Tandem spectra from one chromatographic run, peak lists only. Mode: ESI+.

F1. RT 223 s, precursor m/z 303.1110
m/z (Th):
87.104 89.039 99.058 108.045 162.096 169.093 176.113 178.092 182.117 183.099 203.126 204.101 204.113 205.164 222.112 222.122 242.175 242.186 245.137 260.153 276.163 286.182
Relative intensity:
29 41 39 33 27 28 100 36 28 30 57 33 50 75 41 37 70 35 34 35 33 37

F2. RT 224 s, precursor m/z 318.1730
m/z (Th):
97.068 108.083 147.104 190.129 202.089 218.124 219.110 236.127 236.137 237.126 237.138 318.176
Relative intensity:
5 14 5 4 6 6 5 100 29 4 19 6

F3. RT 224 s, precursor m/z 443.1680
m/z (Th):
131.129 139.076 157.106 157.117 181.091 186.116 193.093 200.134 213.055 226.081 269.079 269.094 271.173 287.095 311.154 312.147 325.124 362.153 363.148 384.107 403.697 425.237
Relative intensity:
40 37 51 41 37 33 43 58 31 36 100 83 36 56 39 32 30 33 37 58 80 33

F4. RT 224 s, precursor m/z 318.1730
m/z (Th):
108.079 108.085 123.102 124.080 148.113 173.108 178.090 190.123 236.130 237.135 237.149 277.109 300.195
Relative intensity:
9 6 6 6 6 5 6 8 100 16 4 6 4

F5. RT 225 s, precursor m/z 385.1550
m/z (Th):
114.061 157.053 181.089 195.112 198.091 211.152 239.103 253.104 279.121 279.165 281.102 287.115 309.104 323.181 323.240 327.173 327.184 327.201 340.208 349.160 367.183 385.151
Relative intensity:
31 20 20 29 29 20 39 100 26 27 20 25 23 22 28 39 71 23 26 25 26 72

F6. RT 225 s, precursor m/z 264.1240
m/z (Th):
104.050 132.045 133.030 137.058 164.070
Relative intensity:
8 100 14 8 13

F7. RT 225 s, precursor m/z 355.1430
m/z (Th):
112.113 125.025 125.062 129.105 135.090 183.062 211.098 213.112 221.939 223.096 249.154 256.151 267.158 268.176 279.024 279.040 281.182 297.137 317.147 319.153 337.167 338.235
Relative intensity:
100 13 8 8 15 15 86 9 10 39 14 9 61 9 13 9 14 17 10 7 18 16

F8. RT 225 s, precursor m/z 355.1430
m/z (Th):
111.080 112.111 125.023 151.076 164.085 181.090 183.055 211.095 215.058 223.095 223.106 224.104 238.142 249.145 255.082 257.058 267.154 267.165 268.156 295.127 297.140 337.158
Relative intensity:
15 100 12 26 19 12 12 98 13 41 41 18 15 43 12 13 70 26 14 17 17 20

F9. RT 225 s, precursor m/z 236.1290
m/z (Th):
83.084 107.053 108.039 108.087 111.093 120.086 121.082 121.089 122.096 122.107 123.101 136.076 137.068 138.961 149.021 150.093 154.971 154.981 159.120 181.078 190.121 204.093
Relative intensity:
5 5 5 7 5 6 5 5 100 29 6 8 5 5 10 6 6 28 5 7 5 6

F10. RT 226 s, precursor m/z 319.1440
m/z (Th):
93.075 101.060 101.068 110.096 145.044 148.125 152.066 180.101 180.113 190.159 191.107 192.174 220.098 220.139 237.121 237.130 238.105 238.145 243.102 256.168 278.100 279.123
Relative intensity:
10 24 12 100 10 15 10 18 28 21 13 45 20 25 16 11 10 99 11 10 14 13

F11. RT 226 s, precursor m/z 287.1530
m/z (Th):
70.073 95.047 105.026 129.071 131.055 133.051 143.083 148.113 155.079 169.123 171.091 175.113 181.067 183.094 184.177 187.092 188.082 205.133 206.098 214.112 245.084 246.152
Relative intensity:
39 19 30 30 34 18 21 24 100 19 18 18 23 21 21 25 34 27 33 22 22 36

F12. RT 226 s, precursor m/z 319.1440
m/z (Th):
101.059 101.066 110.095 110.103 123.078 132.083 145.063 160.110 180.102 192.180 220.100 232.132 237.131 238.107 238.122 238.144 238.156 244.172 261.122 273.206 302.218 319.144
Relative intensity:
9 13 100 15 10 7 10 10 10 24 12 9 19 11 9 60 15 10 9 8 10 9

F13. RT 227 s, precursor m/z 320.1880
m/z (Th):
91.058 94.072 101.059 108.083 110.096 110.106 121.040 122.107 133.031 164.106 176.124 180.105 191.167 192.141 192.175 192.185 220.097 220.138 238.144 239.149 279.157 320.185
Relative intensity:
10 16 25 14 75 12 9 9 9 14 12 10 14 28 33 11 31 11 100 14 11 16

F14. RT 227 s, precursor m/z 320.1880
m/z (Th):
101.060 108.084 110.096 110.106 123.084 164.109 173.105 177.071 180.103 191.170 192.169 192.176 193.181 228.140 232.141 238.110 238.145 238.155 239.140 262.179 279.120 303.167
Relative intensity:
45 8 65 20 13 11 7 10 13 10 9 33 10 10 9 19 100 25 14 26 11 7

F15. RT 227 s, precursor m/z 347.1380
m/z (Th):
58.067 106.077 113.061 127.079 135.121 166.100 172.052 185.087 185.102 201.094 209.920 210.999 217.105 217.114 232.055 242.156 245.110 266.140 285.118 285.174 289.167 330.209
Relative intensity:
18 19 18 43 44 37 19 25 28 20 22 39 100 27 20 20 19 37 33 29 40 50

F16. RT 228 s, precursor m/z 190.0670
m/z (Th):
92.029 118.051 119.036 119.060 120.044 120.069 134.049 146.047 146.073 147.056 147.077 148.062 174.067 175.074 176.076
Relative intensity:
4 4 38 30 15 5 20 12 74 27 7 9 16 100 6

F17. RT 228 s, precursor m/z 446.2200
m/z (Th):
89.060 103.036 121.065 131.069 133.099 153.100 163.097 177.111 179.029 179.039 215.051 219.161 255.088 298.212 313.051 343.103 359.206 364.089 402.207 403.138 428.219 429.222
Relative intensity:
16 33 16 19 19 17 16 19 100 40 71 20 46 16 20 52 30 19 19 16 21 30

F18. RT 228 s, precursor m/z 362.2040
m/z (Th):
111.077 120.080 139.081 153.069 160.041 165.115 165.131 213.213 217.143 235.148 251.041 251.108 262.118 275.040 275.129 285.174 316.073 321.098 321.129 342.716 344.187 344.226
Relative intensity:
38 100 56 58 39 72 43 58 48 56 40 39 65 59 52 46 39 49 46 42 56 59

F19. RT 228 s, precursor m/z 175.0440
m/z (Th):
91.040 92.026 92.034 92.051 93.069 105.033 118.056 119.031 119.039 119.061 119.089 120.042 120.050 130.031 133.064 134.047 134.057 146.069 146.080 160.109 161.058 161.064
Relative intensity:
8 28 16 10 8 9 12 30 89 15 8 12 31 8 38 25 10 8 20 8 100 45

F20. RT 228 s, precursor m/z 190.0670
m/z (Th):
92.025 104.050 105.036 118.054 119.037 119.061 120.040 120.048 120.066 134.048 146.049 146.072 147.056 147.077 148.063 174.067 175.074 176.077
Relative intensity:
5 10 6 7 36 32 9 7 7 17 8 63 26 7 5 14 100 4

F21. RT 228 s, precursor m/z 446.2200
m/z (Th):
89.059 103.037 103.043 121.063 133.085 133.091 157.057 179.032 179.045 199.094 204.982 208.077 215.057 255.082 260.000 273.096 329.165 337.736 343.090 343.102 348.185 428.235
Relative intensity:
23 47 71 17 19 18 46 100 20 18 17 18 100 23 26 25 24 19 47 23 24 28

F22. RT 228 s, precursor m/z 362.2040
m/z (Th):
95.084 126.096 133.067 139.014 149.034 150.096 171.101 177.121 181.107 204.114 220.100 223.154 237.086 237.127 241.058 251.151 262.110 263.144 274.104 275.054 322.165 362.206
Relative intensity:
17 16 20 23 25 19 15 20 35 22 19 15 17 17 22 24 17 38 23 17 19 100

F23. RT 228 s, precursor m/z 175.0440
m/z (Th):
91.039 92.026 92.051 105.031 106.067 107.059 119.036 119.086 120.039 120.047 128.061 133.063 133.071 134.047 134.056 145.064 146.071 147.060 148.090 159.086 161.059
Relative intensity:
7 16 8 6 4 5 46 8 5 8 5 8 6 28 8 8 12 6 7 8 100

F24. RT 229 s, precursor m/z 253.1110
m/z (Th):
107.083 109.064 111.015 112.082 113.057 119.094 124.119 131.085 133.106 134.089 136.088 150.094 151.048 156.078 159.121 165.116 180.085 194.067 195.096 207.096 207.105 223.126
Relative intensity:
49 25 38 29 25 24 29 53 37 35 27 31 22 39 33 28 41 39 27 60 100 31

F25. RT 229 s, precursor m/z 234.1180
m/z (Th):
55.055 79.054 79.060 106.064 106.071 107.049 108.057 135.043 136.049 152.073
Relative intensity:
5 22 6 16 9 45 5 100 4 5

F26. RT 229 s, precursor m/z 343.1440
m/z (Th):
95.045 109.096 112.109 112.116 123.046 123.079 125.129 137.065 160.107 160.113 167.084 175.043 181.081 183.062 183.076 198.134 211.094 256.138 262.112 313.140 321.242 326.139
Relative intensity:
8 7 10 13 11 7 6 6 7 12 6 7 14 16 11 7 100 6 17 6 9 9

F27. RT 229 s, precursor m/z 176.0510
m/z (Th):
77.044 90.036 91.054 92.026 105.033 107.060 115.051 116.063 119.037 120.039 129.063 131.061 131.088 133.066 134.037 134.049 134.060 146.023 146.104 159.056 161.060 162.059
Relative intensity:
6 7 9 15 9 9 9 10 75 9 7 5 5 10 5 26 6 6 5 12 100 15

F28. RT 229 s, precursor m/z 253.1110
m/z (Th):
71.051 83.085 111.086 119.086 123.051 123.078 125.094 135.090 149.982 152.062 156.085 160.086 167.038 168.152 171.113 194.099 196.087 196.111 207.102 239.095 249.087 253.113
Relative intensity:
14 13 16 19 18 15 21 18 16 37 17 18 16 15 17 17 13 17 100 13 12 28

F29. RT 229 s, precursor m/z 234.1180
m/z (Th):
79.055 83.085 106.064 107.049 108.055 135.045 136.049
Relative intensity:
19 4 8 38 6 100 6

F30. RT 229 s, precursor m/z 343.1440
m/z (Th):
109.107 112.115 123.042 152.107 153.151 155.069 164.117 165.054 170.121 181.083 183.061 197.076 211.094 226.141 238.197 252.185 255.122 261.048 267.085 269.136 283.154 325.214
Relative intensity:
8 17 7 10 7 5 8 7 7 34 5 6 100 6 5 5 8 5 6 8 6 5

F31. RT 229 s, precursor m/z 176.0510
m/z (Th):
89.035 90.033 91.053 92.023 92.052 92.058 106.053 112.992 117.073 118.075 119.035 119.043 131.057 133.065 134.047 134.070 146.100 147.098 159.056 161.059 161.116 176.047
Relative intensity:
10 15 26 11 23 14 10 13 13 24 14 24 23 48 40 11 10 13 27 100 12 13

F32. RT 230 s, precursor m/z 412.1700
m/z (Th):
108.084 110.091 124.082 126.056 151.037 151.043 164.105 204.102 208.132 219.016 223.057 244.156 281.138 295.090 296.093 341.164 355.131 355.146 376.179 394.176 394.193 394.312
Relative intensity:
25 15 12 70 36 100 12 12 79 14 15 28 23 15 30 13 13 16 41 12 18 13

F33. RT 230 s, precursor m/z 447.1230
m/z (Th):
115.075 157.047 157.057 165.074 178.122 179.031 215.050 215.060 220.058 225.132 255.076 255.096 256.089 273.086 273.100 274.108 343.089 343.101 344.102 389.059 429.170 430.151
Relative intensity:
7 14 13 10 10 100 42 28 9 7 8 8 6 22 30 9 18 38 9 7 7 7

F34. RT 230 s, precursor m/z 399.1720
m/z (Th):
112.111 112.122 140.114 153.056 181.091 182.119 183.066 195.101 207.098 207.107 209.071 225.116 237.075 239.122 251.089 253.043 267.123 364.272 381.148 381.244 382.169 382.202
Relative intensity:
94 95 56 49 76 52 57 47 54 79 59 77 56 79 44 44 100 44 70 50 84 84

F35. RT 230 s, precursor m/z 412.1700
m/z (Th):
98.061 108.085 112.114 126.056 151.040 164.109 182.119 186.128 208.132 208.140 226.146 227.148 244.158 244.174 269.141 294.092 353.171 376.176 394.184 394.199 394.238 395.139
Relative intensity:
13 15 17 80 100 17 17 14 69 44 19 19 43 21 18 14 15 16 29 23 36 19

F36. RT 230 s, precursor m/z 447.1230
m/z (Th):
89.049 89.057 103.045 126.055 157.051 165.114 179.033 215.051 215.064 216.123 249.923 255.077 255.087 256.090 273.090 313.150 313.197 343.102 363.053 376.249 394.159 429.123
Relative intensity:
10 15 14 11 20 10 100 55 65 12 10 14 11 10 24 9 11 90 9 14 11 13

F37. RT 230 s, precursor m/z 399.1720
m/z (Th):
91.051 95.058 109.064 112.110 123.048 123.078 157.140 163.074 172.132 179.099 209.081 213.154 227.026 243.101 253.107 256.148 274.096 279.150 298.844 311.149 313.165 339.146
Relative intensity:
52 65 38 50 45 41 60 40 41 54 100 46 70 48 49 46 44 40 46 44 40 39

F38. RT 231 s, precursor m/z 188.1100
m/z (Th):
107.061 115.053 115.059 115.065 117.070 120.046 127.049 127.057 127.999 128.057 128.066 129.070 131.093 143.075 146.072 146.097 156.096 158.094 159.071 160.106 160.113 163.002
Relative intensity:
13 52 31 20 34 16 17 23 14 18 37 22 12 9 18 17 26 12 12 23 100 9

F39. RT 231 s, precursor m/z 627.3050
m/z (Th):
109.068 156.081 215.131 298.140 339.118 341.193 353.159 381.132 393.217 401.035 419.134 425.218 437.034 446.104 496.234 528.161 567.259 604.396 610.211 610.256 610.295 610.328
Relative intensity:
39 100 30 49 42 33 88 59 38 31 38 70 44 68 52 37 61 31 36 66 81 56

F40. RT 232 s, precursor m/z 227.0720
m/z (Th):
94.014 95.023 100.934 100.957 100.989 100.998 105.069 110.026 111.087 117.041 122.064 123.081 123.093 139.054 139.113 143.004 145.017 153.073 161.064 189.036 189.048 205.097
Relative intensity:
9 12 10 13 29 34 9 8 12 35 12 11 11 38 8 23 100 24 16 29 27 11

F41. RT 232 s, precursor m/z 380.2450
m/z (Th):
104.077 108.078 126.096 135.085 149.023 165.055 165.062 192.179 207.161 208.167 208.178 211.074 236.062 240.163 242.203 291.137 299.114 323.116 344.199 363.127 363.157 380.244
Relative intensity:
24 21 36 52 47 35 31 36 43 24 59 28 55 31 23 29 21 38 21 29 24 100

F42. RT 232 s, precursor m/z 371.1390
m/z (Th):
70.072 89.066 102.056 112.116 137.093 155.066 179.035 180.098 209.078 209.088 213.110 221.120 238.123 265.140 269.169 269.181 270.183 309.202 335.241 353.153 353.163 354.037
Relative intensity:
23 22 19 34 37 34 45 21 61 27 45 19 19 100 19 44 33 18 22 38 63 25

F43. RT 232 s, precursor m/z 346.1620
m/z (Th):
122.099 154.984 155.071 163.076 173.079 175.122 182.097 202.070 204.042 205.122 214.111 214.118 218.119 221.136 227.127 241.141 257.129 264.120 282.161 305.103 328.178 328.194
Relative intensity:
26 25 42 81 40 22 21 23 32 25 28 63 48 29 24 100 27 52 24 22 26 48

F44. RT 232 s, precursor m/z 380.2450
m/z (Th):
108.084 112.116 131.027 149.023 165.056 168.105 171.111 192.176 196.140 208.168 208.183 211.138 217.120 217.152 223.099 250.188 281.132 293.173 323.143 335.205 362.118 380.245
Relative intensity:
43 32 37 46 82 49 56 69 36 51 67 33 36 36 47 39 46 37 39 59 36 100

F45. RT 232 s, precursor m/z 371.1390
m/z (Th):
112.107 112.114 123.082 142.128 155.071 179.036 197.021 209.068 209.083 213.106 216.176 249.112 261.126 265.142 265.159 267.120 269.167 289.016 311.193 335.146 353.151 354.243
Relative intensity:
32 43 33 27 28 73 34 30 100 28 27 29 31 49 43 38 28 28 27 49 35 45

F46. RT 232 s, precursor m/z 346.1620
m/z (Th):
149.012 155.070 155.078 167.111 169.141 170.127 173.084 181.079 186.056 188.061 197.125 213.111 232.062 236.130 241.139 246.080 246.106 259.158 265.129 292.177 328.190 329.100
Relative intensity:
40 51 32 30 27 50 36 27 38 41 56 53 27 49 30 35 30 29 65 33 100 57

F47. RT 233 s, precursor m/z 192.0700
m/z (Th):
106.068 107.074 108.081 110.009 132.085 134.061 135.069 149.084 150.092 151.092 174.092
Relative intensity:
10 30 36 4 11 35 4 52 100 7 19

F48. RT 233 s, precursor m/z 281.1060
m/z (Th):
84.047 105.068 111.047 112.119 113.060 122.062 122.073 148.109 149.024 149.099 151.134 159.122 175.112 182.120 191.109 202.050 202.061 211.139 223.099 227.084 235.129 238.169
Relative intensity:
10 17 8 9 9 10 13 9 100 11 10 11 9 19 15 11 17 9 13 15 12 9

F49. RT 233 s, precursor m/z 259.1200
m/z (Th):
86.060 93.064 100.121 121.098 121.104 131.064 132.067 136.932 148.082 151.032 155.074 159.047 159.094 159.108 162.089 177.093 178.117 179.111 184.085 200.114 223.056 232.183
Relative intensity:
43 51 43 42 42 48 49 70 42 41 77 100 52 59 71 96 57 59 42 41 49 80

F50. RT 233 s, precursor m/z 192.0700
m/z (Th):
106.066 107.074 108.082 134.061 135.066 149.083 150.091 151.097 174.090
Relative intensity:
13 25 39 40 5 39 100 6 6

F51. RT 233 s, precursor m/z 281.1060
m/z (Th):
112.111 121.087 123.042 131.094 134.100 137.074 137.100 149.023 149.103 150.028 154.083 157.105 161.103 176.118 181.104 193.131 194.094 212.039 235.131 236.159 245.167 263.141
Relative intensity:
22 18 24 44 31 27 15 100 23 16 16 17 14 14 15 20 20 23 18 24 20 16

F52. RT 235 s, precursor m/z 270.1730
m/z (Th):
67.053 67.058 83.086 93.072 95.088 107.085 109.102 110.099 124.111 124.118 125.101 134.099 152.107 152.113 153.092 170.115 170.124 188.076
Relative intensity:
7 7 5 4 8 7 100 5 14 6 14 8 19 10 19 21 27 5

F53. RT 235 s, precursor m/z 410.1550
m/z (Th):
108.044 108.049 108.084 112.112 115.038 126.056 144.067 149.026 162.075 170.125 208.132 226.145 226.154 244.155 245.159 292.086 309.171 374.158 374.178 375.158 392.171 393.175
Relative intensity:
15 7 10 10 5 58 17 36 5 6 39 14 6 20 9 6 6 37 11 10 100 25

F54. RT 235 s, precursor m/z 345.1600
m/z (Th):
67.061 97.072 136.044 138.059 143.067 155.065 155.072 175.104 183.072 188.132 213.110 213.117 216.093 246.117 246.154 265.157 267.110 270.154 285.164 285.179 305.148 327.117
Relative intensity:
19 20 24 26 19 26 32 39 24 19 28 52 18 28 24 18 22 27 47 100 25 24

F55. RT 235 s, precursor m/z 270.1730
m/z (Th):
67.055 79.055 83.092 91.053 95.085 95.096 107.086 109.102 110.105 124.115 125.096 125.106 152.104 152.112 153.081 153.092 153.114 155.044 170.117 170.126 171.120 173.137
Relative intensity:
16 8 5 4 6 7 12 100 6 9 18 10 14 15 5 17 9 4 55 17 8 5

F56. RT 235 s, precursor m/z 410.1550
m/z (Th):
97.033 108.042 108.048 108.081 112.119 126.056 127.042 144.064 149.024 162.078 208.134 226.143 244.155 374.160 374.174 375.163 392.172 393.177
Relative intensity:
7 6 7 4 4 59 5 11 17 5 29 13 27 40 8 6 100 20

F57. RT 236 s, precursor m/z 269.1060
m/z (Th):
67.055 107.083 107.088 109.101 117.072 123.042 124.113 125.098 126.064 126.976 130.041 134.102 135.082 149.031 152.107 153.089 153.096 170.119 181.082 188.122 188.132
Relative intensity:
18 5 9 100 5 27 8 21 4 5 7 7 5 6 28 19 11 49 12 6 7

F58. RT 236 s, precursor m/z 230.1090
m/z (Th):
83.085 83.094 84.046 85.029 93.047 93.067 100.112 100.123 102.051 102.058 129.071 129.078 130.047 145.092 148.091 150.045 151.073 167.010 184.131 186.143 198.088 213.095
Relative intensity:
28 11 7 100 6 7 17 9 7 21 5 11 8 10 8 10 5 7 16 6 5 6

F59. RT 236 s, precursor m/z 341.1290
m/z (Th):
112.118 120.085 123.044 163.037 165.055 172.098 175.115 181.086 183.064 195.064 209.077 209.086 211.098 221.095 224.141 229.156 239.167 251.095 253.116 265.116 283.113 309.148
Relative intensity:
11 11 24 27 11 12 17 41 40 14 100 72 16 16 21 21 16 12 16 30 24 16

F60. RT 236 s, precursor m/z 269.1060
m/z (Th):
67.055 79.057 81.070 83.086 95.087 107.086 109.101 117.070 123.041 123.047 124.112 125.095 125.102 134.101 135.086 139.058 152.106 152.114 153.090 170.118 181.081 188.133
Relative intensity:
12 9 6 8 18 14 100 6 20 6 12 10 14 9 9 6 33 20 18 61 7 6

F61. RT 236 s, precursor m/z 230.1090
m/z (Th):
80.054 83.088 84.046 85.029 86.033 100.111 100.118 102.051 102.058 103.060 105.051 107.064 112.036 129.073 130.048 148.092 149.072 171.084 184.127 184.139 189.070 215.112
Relative intensity:
5 14 7 100 5 27 19 7 9 5 7 7 7 5 9 7 4 5 10 25 5 4

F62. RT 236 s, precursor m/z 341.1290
m/z (Th):
112.115 121.061 123.042 155.072 166.081 171.094 181.089 183.053 183.064 183.070 183.100 185.083 209.080 216.029 226.081 237.152 253.151 259.112 283.116 305.140 323.143 324.222
Relative intensity:
35 20 13 9 12 21 14 13 17 33 9 10 100 20 10 11 14 11 12 11 13 13

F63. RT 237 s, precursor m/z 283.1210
m/z (Th):
97.064 109.064 112.110 112.116 121.061 123.085 126.093 135.081 138.111 155.067 166.024 178.077 201.026 202.092 221.152 223.150 235.072 265.145 265.154 266.154 266.207 283.122
Relative intensity:
25 46 68 100 30 28 23 23 24 54 23 24 23 43 30 28 30 28 27 24 35 41

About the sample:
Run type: blank
Project: CoverCrop RootExudates LCMS/MS DDA
Repository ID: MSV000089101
